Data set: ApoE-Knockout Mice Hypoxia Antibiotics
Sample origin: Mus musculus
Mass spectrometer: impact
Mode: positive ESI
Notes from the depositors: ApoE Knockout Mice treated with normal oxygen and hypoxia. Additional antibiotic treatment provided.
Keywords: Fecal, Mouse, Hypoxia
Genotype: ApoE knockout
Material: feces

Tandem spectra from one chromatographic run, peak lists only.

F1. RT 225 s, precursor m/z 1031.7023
522.354	100.00
510.354	89.40
184.074	70.65
104.107	31.88
1031.698	23.40
523.357	23.30
511.357	19.32
518.321	13.09
544.339	10.07
504.346	8.62
496.341	8.50
524.362	7.81
512.357	7.43
459.250	6.92
485.263	5.68
497.344	5.12
508.340	4.61
519.322	4.39
185.077	4.15
492.342	4.10
532.338	3.54
625.450	3.52
473.263	3.47
520.334	3.01
533.335	3.01
105.110	2.77
545.333	2.69
482.359	2.43

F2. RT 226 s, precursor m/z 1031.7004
522.355	100.00
510.355	84.28
184.074	72.31
104.107	46.02
523.358	30.88
511.357	25.24
1031.701	22.02
544.335	12.59
504.342	10.50
518.321	8.65
496.340	7.83
492.344	7.10
185.078	6.29
524.362	6.19
519.320	5.73
459.248	5.52
532.337	5.03
512.362	4.61
485.262	4.44
473.263	3.49
505.344	3.09
486.263	2.88
258.110	2.71
86.099	2.55
545.340	2.53
493.353	2.51
533.339	2.17
105.110	2.15

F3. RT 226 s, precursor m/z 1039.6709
522.355	100.00
184.075	38.38
104.107	25.85
518.321	24.23
544.337	23.73
523.359	11.56
485.263	11.36
1039.664	9.48
459.247	9.12
545.342	7.75
504.342	7.33
519.324	5.70
496.337	4.23
486.265	3.43
460.251	2.99
520.328	2.26
546.349	2.11
536.371	2.10

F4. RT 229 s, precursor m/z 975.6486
496.340	100.00
184.075	48.12
104.107	39.18
480.345	29.88
482.358	23.22
497.344	22.35
522.356	21.35
510.354	19.75
511.359	8.45
523.357	7.93
481.351	7.50
478.331	7.15
483.367	5.24
498.341	4.68
185.078	4.59
459.248	3.85
544.332	3.81
479.333	3.46
496.230	3.46
105.110	3.42
258.111	3.38
492.348	3.16
496.434	2.51
104.087	2.42
186.085	2.38
504.344	2.25
518.319	2.08

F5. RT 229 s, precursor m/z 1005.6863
496.340	100.00
510.354	94.78
184.074	74.41
104.107	37.06
497.341	29.05
511.357	27.00
1005.685	26.81
522.354	15.00
523.361	8.95
478.329	8.11
482.359	8.11
512.361	7.21
492.343	7.12
480.343	5.17
498.344	4.28
518.318	4.00
524.363	3.97
185.078	3.35
105.111	3.34
258.111	2.86
479.329	2.67
599.434	2.44
483.365	2.35
613.450	2.10

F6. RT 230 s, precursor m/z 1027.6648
522.355	100.00
518.320	87.55
510.356	85.94
184.074	83.01
104.107	61.23
532.338	50.44
459.249	37.11
544.336	28.52
519.326	24.16
496.339	22.81
473.264	17.63
523.357	14.56
1027.668	14.47
533.339	13.38
511.354	12.85
504.342	11.35
545.339	9.33
485.263	8.50
460.252	7.78
474.264	6.69
520.325	6.53
508.371	6.27
1013.657	6.22
146.986	5.34
497.343	5.13
105.110	4.41
492.348	4.10
258.115	3.99

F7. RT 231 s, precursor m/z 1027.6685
522.355	100.00
510.355	98.68
518.322	88.04
532.336	74.95
104.108	70.51
184.074	68.99
459.248	32.50
544.336	28.61
519.324	21.18
473.265	20.01
523.359	19.79
496.338	19.46
485.264	18.02
1027.663	14.58
511.358	11.58
533.342	11.42
460.253	9.75
504.344	8.76
508.372	7.26
105.110	7.21
474.267	7.21
545.343	5.82
492.344	5.54
510.262	5.38
520.326	5.10
497.350	5.04
613.455	4.60
534.282	4.43

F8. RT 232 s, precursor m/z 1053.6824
544.337	100.00
104.107	97.02
532.334	74.46
485.268	44.97
518.321	32.59
545.339	30.66
473.265	28.61
496.336	24.10
522.355	19.71
533.339	19.20
1053.695	15.98
184.075	14.43
486.270	13.66
510.353	12.63
546.343	10.96
341.309	10.57
519.327	9.41
523.358	9.02
524.367	8.50
497.342	6.83
528.345	6.83
1039.684	6.70
474.273	6.57
530.355	6.19
558.362	6.06
459.250	5.67
421.262	5.54
146.967	5.28

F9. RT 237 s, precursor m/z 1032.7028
510.353	100.00
522.355	86.28
184.074	75.05
104.107	61.67
523.357	37.01
518.317	30.66
511.357	29.44
496.338	22.62
532.339	18.60
508.366	16.82
533.342	16.36
1032.702	15.70
519.324	14.21
473.267	14.01
459.249	12.62
544.342	12.34
524.352	11.12
492.339	11.03
525.365	7.95
497.348	7.57
460.253	7.48
474.264	6.63
485.264	6.35
105.112	6.26
185.075	5.61
1027.651	5.51
146.981	5.42
339.274	5.33

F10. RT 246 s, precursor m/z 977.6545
496.339	100.00
184.074	38.11
497.342	21.72
546.349	16.35
498.347	12.04
104.107	11.62
524.373	10.56
341.306	9.97
478.331	8.79
485.258	7.73
544.335	5.96
547.359	5.49
487.277	5.43
522.345	5.13
525.375	4.54
185.072	3.42
258.112	3.19
526.369	3.01
461.260	2.83
545.346	2.83
526.299	2.71
486.280	2.66
478.284	2.60
350.330	2.48
482.318	2.48
488.283	2.30
489.293	2.30
560.376	2.30

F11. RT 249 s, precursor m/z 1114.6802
524.370	100.00
184.074	58.69
525.375	30.03
104.107	17.10
506.360	6.77
526.377	5.37
522.356	5.00
507.362	2.59
546.358	2.09

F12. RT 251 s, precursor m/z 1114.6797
524.370	100.00
184.074	49.34
525.373	31.20
104.106	18.12
506.359	6.67
526.375	5.44
507.364	4.13
522.358	3.33
546.353	3.25
185.079	3.09
105.110	2.00
